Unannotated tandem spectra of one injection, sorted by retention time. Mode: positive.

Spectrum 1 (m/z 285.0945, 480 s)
285.0922	100
267.0874	75
239.1441	39
229.0821	27
268.0654	19
257.1589	14
269.0749	14
211.0323	10
240.8505	9
187.1507	9
222.9700	8
183.0050	6
243.9402	5
165.0427	5
125.0990	5
155.1794	4
147.0020	4
201.1824	4
243.2271	4
224.8925	3
159.1106	3
195.1611	3
159.8745	3
227.2565	3
128.0906	3
179.1508	3
196.0341	3
237.1212	2

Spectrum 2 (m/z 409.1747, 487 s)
377.0374	100
331.0867	71
391.2572	40
349.0548	9
392.2465	8
321.1503	7
364.9998	5
364.3755	4
376.1642	4
350.9803	3
309.2652	3
348.0753	3
380.4700	3
373.0865	3
255.1908	3
345.6748	3
377.9382	3
381.1920	2
350.2655	2
135.1408	2
307.0367	2
311.1497	2
277.2772	2
273.2061	2

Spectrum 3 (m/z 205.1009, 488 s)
149.0442	100
187.1196	90
164.0916	81
187.9674	35
201.9498	34
203.1267	28
144.9875	23
163.1179	16
200.0739	16
201.1051	12
176.0673	10
133.1655	8
146.8730	8
135.1449	8
161.1959	5
118.1180	5
177.1969	4
160.1362	4
169.0910	4

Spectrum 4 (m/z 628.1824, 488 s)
611.1569	100
555.0941	62
423.0009	14
499.0311	4

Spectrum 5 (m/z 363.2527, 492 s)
247.0559	100
345.1894	25
99.0570	24
265.1602	24
148.9513	19
303.1038	8
346.1626	5
245.9548	4
304.9272	3
263.0625	3
227.2289	2
321.0143	2
348.6974	2
195.0819	2
285.0638	2
327.2354	2
317.1361	2
307.1877	2
331.1794	2
264.1237	2
300.7716	2
287.1496	2
237.1468	1
235.1593	1
241.2533	1
285.9438	1
259.2165	1
326.0858	1

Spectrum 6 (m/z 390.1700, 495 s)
372.0906	100
373.0881	43
334.0943	35
334.9985	21
333.2075	12
358.1776	10
325.1014	8
371.3444	6
329.1137	6
330.0489	6
355.2559	5
344.1850	5
343.3600	5
308.3015	4
315.8350	4
346.1459	3
257.0503	3
270.1192	2
374.2427	2
337.1447	2
274.8687	2
349.9968	2
362.2667	2
241.8049	2
374.9889	2
249.9954	2
321.9057	2
272.1937	2

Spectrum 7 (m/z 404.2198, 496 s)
386.1407	100
387.3272	76
343.9041	44
284.2756	32
359.8709	26
243.1817	23
359.1759	22
372.3752	20
368.1897	20
376.2855	19
185.1491	17
195.0943	14
345.0166	14
312.2704	14
345.8917	13
355.2629	12
342.0829	11
307.2957	10
319.0668	10
239.2400	10
363.4259	9
334.3546	9
395.8239	9
340.1801	9
245.3020	9
166.0569	8
130.9328	8
179.0916	7

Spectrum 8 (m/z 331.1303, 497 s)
275.0234	100
175.0033	57
231.1035	45
252.9467	37
313.2151	16
254.9174	14
226.9884	13
271.3106	13
314.1850	7
180.9688	6
177.1184	4
289.1107	4
211.1172	4
249.2474	4
203.1131	4
299.0728	3
101.0843	3
210.1529	3
287.0161	3
228.1734	3
149.0223	3
283.1853	2
266.1136	2
277.2347	2
251.2674	1
212.9792	1
109.1020	1
285.1695	1

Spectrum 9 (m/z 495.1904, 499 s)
439.0710	100
369.1275	16
439.8413	4
477.3912	3
410.0634	2
435.2425	2
313.1570	2

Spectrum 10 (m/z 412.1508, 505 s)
351.1350	100
209.0957	17
328.0814	3

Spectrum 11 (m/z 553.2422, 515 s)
495.1967	100
469.1492	50
535.2087	46
536.2115	28
466.2673	27
509.0886	22
493.1237	22
494.2390	10
465.1253	10
509.8926	8
545.0647	8
517.1675	8
490.0975	8
461.2035	8
518.2574	8
257.8402	7
412.3656	7
491.2973	6
521.1784	5
448.3559	5
397.0938	5
410.9331	5
455.2623	5
311.3338	5
511.1070	5
205.1445	4
463.3005	4
369.0358	4

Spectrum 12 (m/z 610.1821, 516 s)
128.1070	100
355.0698	92
285.0094	87
221.0840	58
149.0447	44
299.0613	38
281.0508	33
400.9839	28
146.1175	25
239.0945	22
266.9991	16
344.9756	15
418.9956	11
167.0557	8
415.0399	7
225.0433	6
433.1478	4
268.9791	4
387.1924	3
359.0250	3
377.0903	3
326.9687	3
147.0647	3
105.9404	2
128.9532	2
243.1100	2
545.4457	2
119.9812	2

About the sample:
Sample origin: Homo sapiens
MS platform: LTQ Orbitrap Velos
Sample: strain: Calu-3; method: lipidomics LC-MS/MS, positive mode, C18 column, LTQ Orbitrap Velos; material: cultured lung cells, lipid extract; extract: MPLEx chloroform/methanol, organic phase (lipids); time: 12 h; treatment: pandemic H1N1 influenza virus (Cal04)
Project: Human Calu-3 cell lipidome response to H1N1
